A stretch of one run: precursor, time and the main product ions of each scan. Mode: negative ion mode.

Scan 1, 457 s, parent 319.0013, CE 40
mz:
59.001 79.956 112.984 114.989 116.995 194.988 214.993 218.767 218.793 240.039 272.233 278.987 290.990 298.993
int:
14 21 95 56 23 22 27 100 36 17 19 60 21 56

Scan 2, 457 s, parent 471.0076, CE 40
mz:
51.080 100.932 112.984 115.919 130.943 150.068 198.932 219.021 219.048 293.143 334.212 410.999 451.001
int:
18 41 24 60 96 26 49 81 100 25 21 25 23

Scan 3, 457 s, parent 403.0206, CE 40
mz:
100.932 107.141 115.919 130.943 198.931 218.229 225.256 226.993 267.234 274.992 334.289
int:
26 8 74 94 34 100 9 12 20 9 10

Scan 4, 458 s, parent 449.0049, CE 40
mz:
78.958 218.840 218.868 240.989 253.214 281.247 388.987 395.475
int:
20 86 100 41 22 29 30 24

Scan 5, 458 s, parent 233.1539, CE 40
mz:
116.994 133.899 136.931 164.927 204.989 212.997 233.154
int:
8 5 19 23 6 7 100

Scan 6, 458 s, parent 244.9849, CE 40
mz:
72.062 90.993 91.119 92.994 138.088 156.989 174.955 176.960 176.996 178.991 180.988 204.988 216.988 218.096 219.967 224.996 244.983
int:
10 9 9 11 12 9 13 11 23 16 37 38 18 100 10 21 36

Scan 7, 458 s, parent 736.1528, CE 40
mz:
83.087 112.985 196.038 199.169 203.837 224.852 224.875 235.820 464.206 569.266
int:
14 68 17 100 14 24 25 15 44 21

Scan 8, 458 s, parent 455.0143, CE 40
mz:
78.958 95.915 112.985 199.169 200.172 227.200 248.050 286.247 414.983
int:
47 23 53 71 33 28 27 100 37

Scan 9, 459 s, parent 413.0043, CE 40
mz:
52.032 78.958 122.123 129.013 219.810 245.143 267.924 304.856 352.985 392.993
int:
20 21 19 17 100 16 16 17 32 47

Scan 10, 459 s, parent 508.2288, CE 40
mz:
59.013 78.958 118.988 140.010 196.038 200.096 218.187 218.214 243.196 273.090 284.975 285.974 301.239 304.912 440.242 453.231
int:
84 37 9 9 20 8 65 33 56 12 11 10 8 13 100 10

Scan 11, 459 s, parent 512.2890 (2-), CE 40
mz:
78.958 93.185 102.670 149.293 152.995 219.357 266.904 267.233 268.237 345.517 512.288 602.639 603.349 757.353 824.581
int:
20 5 5 5 47 31 6 100 8 6 43 5 7 7 6

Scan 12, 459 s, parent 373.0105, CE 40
mz:
146.960 174.955 228.988 248.994 304.912 312.990 332.987 352.988 357.015
int:
45 100 55 30 58 45 25 75 53

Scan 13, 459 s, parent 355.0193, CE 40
mz:
65.923 152.995 199.825 210.998 219.160 231.006 314.987 334.991
int:
13 13 14 15 100 18 48 36

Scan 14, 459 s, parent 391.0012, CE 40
mz:
94.017 219.021 253.721 266.987 286.993 315.863 350.987 370.993
int:
13 100 11 34 17 11 17 20

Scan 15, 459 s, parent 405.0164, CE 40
mz:
56.938 165.908 182.040 200.880 240.989 268.867 281.001 344.995 364.989 384.988
int:
35 28 30 100 56 63 52 35 62 35

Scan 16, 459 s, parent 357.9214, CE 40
mz:
53.016 54.315 65.391 150.770 218.289 218.316 221.948 291.844 303.451
int:
11 13 13 13 41 100 17 14 16

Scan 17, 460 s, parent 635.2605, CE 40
mz:
78.958 88.924 96.968 152.995 158.977 165.207 171.006 178.970 219.108 226.966 253.219 326.838 407.223 635.260
int:
100 3 9 67 5 3 40 3 27 3 7 3 14 30

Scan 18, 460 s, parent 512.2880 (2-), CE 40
mz:
78.958 84.874 102.956 105.376 108.480 118.576 152.995 196.035 219.405 227.200 267.233 268.239 303.451 338.233 481.003 512.288 757.352
int:
20 4 5 5 4 4 38 4 34 4 100 9 6 5 5 51 9

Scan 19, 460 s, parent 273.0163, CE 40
mz:
92.995 116.995 128.995 140.996 169.008 189.016 220.806 224.843 224.866 232.985 252.990
int:
39 44 36 33 47 34 44 31 45 97 100

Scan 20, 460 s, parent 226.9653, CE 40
mz:
70.998 86.993 92.994 102.988 114.988 130.982 142.992 158.978 159.979 162.998 166.991 178.991 194.006 206.987
int:
6 14 9 20 14 100 14 98 7 15 5 7 6 8

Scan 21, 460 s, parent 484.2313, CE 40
mz:
78.958 96.968 484.231
int:
100 7 45

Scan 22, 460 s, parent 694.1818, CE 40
mz:
68.018 78.958 112.984 136.143 180.972 192.191 225.185 226.188 315.861 422.229 490.219 497.344
int:
3 4 32 4 4 3 100 4 4 33 36 4

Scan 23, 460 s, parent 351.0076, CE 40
mz:
51.077 60.011 178.991 244.986 246.998 290.984 302.985 310.997
int:
41 41 36 58 49 100 78 75

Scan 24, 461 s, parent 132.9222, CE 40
mz:
100.932 115.920 116.920 117.917 132.922
int:
5 100 8 5 11

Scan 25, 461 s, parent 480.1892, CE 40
mz:
78.958 118.047 152.995 188.795 196.037 214.047 218.752 222.101 225.185 283.229 373.299 379.189 422.230 480.191
int:
13 3 19 3 3 3 23 3 100 12 3 4 28 22

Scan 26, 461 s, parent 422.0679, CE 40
mz:
78.958 214.048 225.186 226.188
int:
3 2 100 2

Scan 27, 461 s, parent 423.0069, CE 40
mz:
78.958 214.048 225.186 226.189
int:
5 3 100 25

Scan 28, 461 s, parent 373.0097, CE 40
mz:
68.045 86.985 146.960 174.954 223.958 228.988 236.918 248.996 264.989 270.050 276.263 292.985 304.917 312.992 352.987 357.018
int:
34 37 78 100 41 73 36 62 48 30 31 43 69 54 66 41

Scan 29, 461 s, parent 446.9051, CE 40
mz:
74.104 118.965 146.960 174.955 217.834 217.861 242.943 309.324 310.930 387.000 427.012
int:
2 4 46 100 11 22 49 3 6 3 3

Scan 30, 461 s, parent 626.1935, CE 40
mz:
78.958 112.984 196.038 214.048 225.159 225.185 226.188 422.231 423.235 490.218
int:
5 11 3 3 2 100 2 49 2 23

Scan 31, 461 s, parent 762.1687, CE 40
mz:
111.143 112.984 191.183 219.804 219.831 225.185 248.963 422.229 490.217 558.201 684.373
int:
5 46 6 19 22 100 7 26 37 7 7

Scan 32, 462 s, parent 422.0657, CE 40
mz:
78.958 214.048 225.186
int:
4 2 100

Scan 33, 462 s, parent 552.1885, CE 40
mz:
63.028 78.958 96.969 152.996 164.926 196.037 217.944 217.985 218.030 224.860 298.001 345.114 484.230 506.186
int:
3 100 6 4 16 15 6 13 3 5 12 7 43 23

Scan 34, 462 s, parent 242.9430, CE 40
mz:
118.965 146.960 160.976 174.955 217.821
int:
18 74 3 100 9

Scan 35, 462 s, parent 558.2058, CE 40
mz:
78.958 219.089 219.116 225.185 422.231 423.236 490.218
int:
4 2 3 100 49 2 16

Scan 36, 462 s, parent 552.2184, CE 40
mz:
78.958 96.968 152.995 164.926 196.037 217.928 217.974 218.012 218.842 218.865 218.886 225.187 298.001 345.115 365.418 484.230 506.183 513.172
int:
100 8 6 9 20 4 17 8 14 16 4 4 15 7 5 34 23 5

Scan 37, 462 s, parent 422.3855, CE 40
mz:
78.958 214.048 225.186 226.189
int:
3 2 100 5

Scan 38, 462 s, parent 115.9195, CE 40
mz:
99.925 100.925 115.920
int:
35 1 100

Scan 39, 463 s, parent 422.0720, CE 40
mz:
78.958 214.048 225.186 226.188
int:
3 2 100 2

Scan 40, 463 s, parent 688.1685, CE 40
mz:
78.958 95.099 146.961 197.163 214.860 230.855 286.880 304.893 359.911 360.919 457.852 506.183 574.173 688.174
int:
100 23 33 25 30 40 32 82 44 24 26 38 43 60

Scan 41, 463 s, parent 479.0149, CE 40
mz:
59.013 78.958 121.099 138.910 164.889 206.898 225.185 274.887 281.214 282.214 342.873 422.232
int:
66 33 20 53 23 100 81 62 84 24 33 26

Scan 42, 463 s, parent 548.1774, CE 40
mz:
78.958 96.978 102.955 152.058 217.862 217.888 225.186 422.231 480.192
int:
13 8 10 8 26 100 72 16 34

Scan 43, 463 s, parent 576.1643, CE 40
mz:
65.090 83.915 100.933 114.845 115.919 130.943 174.956 217.867 217.906 224.869 304.913
int:
7 7 21 7 100 68 11 27 12 8 11

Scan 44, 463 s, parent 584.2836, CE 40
mz:
78.958 140.011 152.995 174.956 196.037 214.047 220.888 225.160 225.186 225.212 268.058 422.231 584.285
int:
21 4 14 4 11 2 10 3 100 3 4 37 34

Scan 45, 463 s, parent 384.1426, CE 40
mz:
78.958 97.064 112.984 125.096 140.011 180.972 187.097 196.037 220.103 248.960 384.143
int:
5 3 100 20 3 10 15 3 8 13 24

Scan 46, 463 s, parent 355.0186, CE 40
mz:
60.986 108.989 190.992 211.000 224.850 226.994 248.850 261.303 264.988 266.985 314.987 334.991
int:
43 45 80 73 55 46 50 46 52 49 100 83

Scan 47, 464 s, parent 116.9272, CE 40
mz:
99.925 100.925 116.928
int:
19 3 100

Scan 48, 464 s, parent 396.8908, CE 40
mz:
78.958 90.932 102.932 115.919 146.923 192.928 196.038 199.170 200.173 272.994 308.996 332.799
int:
19 16 4 8 17 19 7 100 6 3 4 4

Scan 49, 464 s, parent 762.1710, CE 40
mz:
112.985 126.873 225.186 347.212 422.232 490.219 531.518 694.784
int:
56 11 100 12 44 47 13 17

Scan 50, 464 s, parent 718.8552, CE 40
mz:
146.959 174.955 220.011 242.942 310.930 378.919
int:
28 100 69 22 31 25

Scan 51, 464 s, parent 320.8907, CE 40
mz:
78.958 92.995 116.927 117.928 252.990 253.123 272.994 300.990
int:
13 8 100 11 20 17 10 17

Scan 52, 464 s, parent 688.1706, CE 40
mz:
65.932 78.958 174.954 214.859 230.855 259.731 286.882 304.892 359.910 446.722 490.089 526.059
int:
29 55 39 52 58 39 62 100 68 35 42 35

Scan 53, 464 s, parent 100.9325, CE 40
mz:
57.033 62.985 75.048 86.000 100.932
int:
1 1 1 6 100

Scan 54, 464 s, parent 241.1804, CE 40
mz:
59.013 104.953 110.975 112.984 154.991 157.007 180.988 192.989 196.984 220.984 221.005 221.076 221.101 241.181
int:
74 100 40 11 26 10 9 11 10 39 18 14 33 78

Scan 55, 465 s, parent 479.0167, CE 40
mz:
59.013 78.958 206.897 225.186 251.201 274.886 281.212 282.213 311.224 342.871
int:
100 21 78 25 34 52 50 29 45 24

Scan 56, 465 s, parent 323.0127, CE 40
mz:
174.955 178.992 198.999 214.994 216.990 282.980 302.986
int:
66 96 77 45 77 100 83

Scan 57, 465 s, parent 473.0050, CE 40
mz:
88.877 200.881 338.275 473.000
int:
43 100 44 90

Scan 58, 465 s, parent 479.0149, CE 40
mz:
59.013 78.958 138.908 206.897 251.202 274.886 281.213 311.223 340.981
int:
100 15 20 83 60 45 29 64 18

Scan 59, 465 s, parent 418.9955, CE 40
mz:
123.937 137.038 197.008 218.908 255.006 266.986 302.988 358.989 378.986
int:
13 13 15 100 15 18 18 15 19

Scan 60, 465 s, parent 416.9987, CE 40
mz:
59.086 102.956 112.101 146.958 199.000 229.183 261.072 336.997 368.834 396.996 416.993
int:
28 27 36 33 28 30 28 30 28 41 100

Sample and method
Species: Edwardsiella tarda
Acquired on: Agilent 6470A
Sample: strain: ATCC 15947; time: 5 h; medium: M9 minimal medium; material: Bacterial cells; treatment: exogenous L-arginine; chromatography: Normal phase; Agilent ZORBAX Eclipse Plus C18 (100 x 2.1 mm, 3.5 µm)
Data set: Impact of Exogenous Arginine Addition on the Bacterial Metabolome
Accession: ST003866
